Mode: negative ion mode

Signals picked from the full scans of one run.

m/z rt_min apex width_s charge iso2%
137.014 12.04 3.0e1 17 - -
155.872 12.04 6.1e0 6 - -
162.841 12.05 2.4e1 8 - -
134.897 12.05 2.4e1 5 - -
199.809 12.05 1.3e1 4 - -
118.991 12.05 8.7e0 10 - -
151.887 12.05 6.1e0 5 - -
206.974 12.06 1.5e1 7 - -
178.977 12.06 1.2e1 4 - -
112.987 12.06 7.1e0 5 - -
162.984 12.07 1.3e1 10 - -
144.921 12.08 1.2e1 4 - -
183.016 12.09 9.1e0 2 - -
134.988 12.09 8.1e0 4 - -
405.272 12.10 2.7e1 20 - -
195.817 12.10 2.3e1 5 - -
134.991 12.11 1.1e1 4 - -
161.858 12.11 8.8e0 5 - -
157.863 12.11 5.1e0 6 - -
174.830 12.12 1.8e1 7 - -
162.846 12.13 2.4e1 6 - -
127.873 12.13 2.0e1 15 - -
177.852 12.13 9.1e0 4 - -
178.863 12.13 7.1e0 9 - -
170.836 12.14 2.9e1 11 - -
102.949 12.14 1.7e1 5 - -
113.926 12.14 6.1e0 2 - -
172.835 12.15 2.4e1 17 - -
174.867 12.15 6.4e0 5 - -
114.938 12.16 1.4e1 4 - -
159.867 12.16 1.1e1 6 - -
183.023 12.16 9.1e0 7 - -
164.839 12.17 7.1e0 3 - -
188.843 12.17 5.1e0 5 - -
265.166 12.18 1.2e1 4 - -
206.972 12.18 1.2e1 4 - -
339.204 12.18 8.6e0 4 - -
145.935 12.18 7.4e0 7 - -
135.901 12.18 7.1e0 3 - -
125.880 12.19 2.4e1 6 - -
153.872 12.19 1.2e1 2 - -
199.855 12.19 1.7e1 3 - -
476.188 12.19 3.0e0 4 - -
168.837 12.20 1.8e1 8 - -
187.853 12.20 1.0e1 4 - -
127.869 12.23 1.9e1 10 - -
145.928 12.23 6.1e0 5 - -
134.897 12.24 2.6e1 9 - -
195.814 12.24 2.5e1 6 - -
118.994 12.24 8.1e0 6 - -
141.871 12.24 1.5e1 6 - -
137.008 12.25 2.8e1 6 - -
161.869 12.25 1.1e1 7 - -
126.933 12.25 6.1e0 6 - -
134.995 12.25 6.1e0 5 - -
102.952 12.26 1.8e1 7 - -
135.910 12.27 3.0e0 4 - -
127.875 12.30 1.8e1 3 - -
177.842 12.30 5.1e0 4 - -
162.841 12.30 2.2e1 11 - -
297.248 12.30 9.1e0 4 - -
485.290 12.31 1.9e1 3 - -
168.842 12.33 2.2e1 9 - -
134.990 12.33 8.1e0 3 - -
125.876 12.35 2.1e1 4 - -
125.930 12.35 1.6e1 18 - -
229.031 12.35 3.0e0 4 - -
197.810 12.36 2.2e1 4 - -
153.875 12.37 8.6e0 5 - -
117.930 12.38 2.9e1 21 - -
134.894 12.38 2.5e1 3 - -
178.981 12.38 7.1e0 6 - -
199.853 12.39 1.6e1 5 - -
183.018 12.39 1.0e1 9 - -
112.985 12.39 9.0e0 4 - -
162.844 12.41 1.9e1 6 - -
205.836 12.41 6.1e0 4 - -
127.870 12.42 1.7e1 7 - -
136.897 12.42 1.4e1 6 - -
113.927 12.43 9.1e0 5 - -
126.931 12.43 5.1e0 6 - -
170.837 12.44 2.4e1 16 - -
741.472 12.44 9.1e0 4 - -
208.826 12.44 6.4e0 12 - -
137.011 12.45 3.2e1 54 - -
102.948 12.45 1.2e1 3 - -
125.873 12.46 2.5e1 5 - -
161.869 12.47 1.8e1 4 - -
120.906 12.47 5.1e0 5 - -
179.849 12.47 5.1e0 3 - -
163.863 12.48 1.2e1 7 - -
103.925 12.48 7.1e0 4 - -
150.909 12.48 4.1e0 4 - -
125.876 12.49 2.5e1 8 - -
174.834 12.49 1.2e1 5 - -
100.933 12.51 3.6e1 41 - -
405.273 12.51 2.9e1 16 - -
170.835 12.51 2.5e1 4 - -
199.809 12.51 1.3e1 4 - -
114.930 12.51 1.0e1 5 - -
118.942 12.51 4.1e0 5 - -
145.941 12.52 7.1e0 5 - -
134.899 12.52 2.7e1 4 - -
172.835 12.52 2.6e1 6 - -
197.812 12.52 2.5e1 8 - -
189.865 12.52 8.1e0 3 - -
143.867 12.53 7.1e0 4 - -
134.983 12.54 7.1e0 4 - -
127.864 12.54 4.2e0 5 - -
161.865 12.55 1.4e1 3 - -
187.977 12.55 7.7e0 6 - -
144.930 12.55 7.0e0 4 - -
128.929 12.55 4.1e0 9 - -
216.859 12.57 1.5e1 3 - -
102.947 12.57 1.3e1 5 - -
206.982 12.57 1.1e1 6 - -
445.243 12.57 5.3e0 6 - -
125.933 12.58 1.8e1 4 - -
136.893 12.58 1.7e1 5 - -
123.905 12.58 9.1e0 3 - -
486.292 12.59 1.3e1 3 - -
101.951 12.59 4.5e0 5 - -
157.855 12.59 4.1e0 4 - -
199.805 12.60 1.7e1 4 - -
101.932 12.61 9.1e0 6 - -
112.989 12.62 8.5e0 7 - -
143.875 12.62 5.2e0 4 - -
542.717 12.63 4.1e0 5 - -
457.794 12.63 4.1e0 3 - -
117.930 12.63 2.7e1 10 - -
168.839 12.64 2.1e1 10 - -
279.170 12.64 8.1e0 5 - -
134.897 12.65 2.9e1 10 - -
183.013 12.67 9.1e0 7 - -
159.870 12.68 9.1e0 4 - -
180.871 12.68 7.1e0 4 - -
637.121 12.68 4.1e0 3 - -
127.873 12.68 1.4e1 6 - -
197.812 12.69 3.0e1 10 - -
170.835 12.69 2.9e1 5 - -
112.982 12.69 9.1e0 8 - -
125.876 12.70 2.2e1 7 - -
143.870 12.70 8.0e0 4 - -
118.930 12.71 9.4e0 4 - -
172.833 12.72 3.3e1 7 - -
135.901 12.72 8.1e0 7 - -
162.842 12.73 2.0e1 3 - -
486.293 12.73 1.8e1 4 - -
293.182 12.74 1.0e1 6 - -
125.929 12.74 1.9e1 9 - -
103.917 12.74 6.1e0 5 - -
445.237 12.74 5.1e0 3 - -
158.936 12.74 5.1e0 4 - -
118.986 12.75 6.1e0 4 - -
160.844 12.76 2.4e1 8 - -
119.002 12.76 7.6e0 3 - -
174.831 12.77 1.2e1 9 - -
200.859 12.77 9.1e0 3 - -
134.991 12.77 7.1e0 4 - -
123.901 12.78 6.6e0 4 - -
316.750 12.78 6.1e0 4 - -
168.837 12.79 2.5e1 7 - -
216.853 12.79 7.1e0 6 - -
207.841 12.79 6.0e0 5 - -
112.985 12.80 8.3e0 5 - -
164.841 12.80 6.1e0 5 - -
162.982 12.81 1.0e1 7 - -
155.872 12.81 7.1e0 4 - -
136.892 12.83 1.5e1 4 - -
100.931 12.84 3.1e1 6 - -
183.021 12.84 1.0e1 4 - -
325.192 12.84 1.5e1 7 - -
206.977 12.84 1.1e1 9 - -
101.937 12.85 9.1e0 3 - -
300.873 12.85 4.1e0 7 - -
161.865 12.86 1.7e1 10 - -
146.943 12.86 8.1e0 5 - -
176.870 12.86 5.5e0 4 - -
127.870 12.87 1.3e1 10 - -
174.829 12.88 1.4e1 8 - -
429.801 12.89 5.7e0 5 - -
102.942 12.90 1.0e1 5 - -
197.864 12.90 5.1e0 5 - -
170.835 12.91 3.3e1 8 - -
145.934 12.91 4.1e0 4 - -
295.244 12.93 7.1e0 5 - -
793.525 12.93 3.0e0 5 - -
114.936 12.94 1.6e1 13 - -
127.873 12.94 9.1e0 10 - -
518.977 12.94 6.1e0 8 - -
123.904 12.94 6.1e0 4 - -
160.846 12.95 1.9e1 6 - -
113.926 12.95 7.1e0 4 - -
486.292 12.95 2.5e1 6 - -
118.990 12.95 5.1e0 5 - -
125.930 12.96 1.7e1 5 - -
176.834 12.96 7.1e0 4 - -
141.871 12.96 6.1e0 5 - -
162.839 12.97 1.4e1 4 - -
135.903 12.98 6.1e0 3 - -
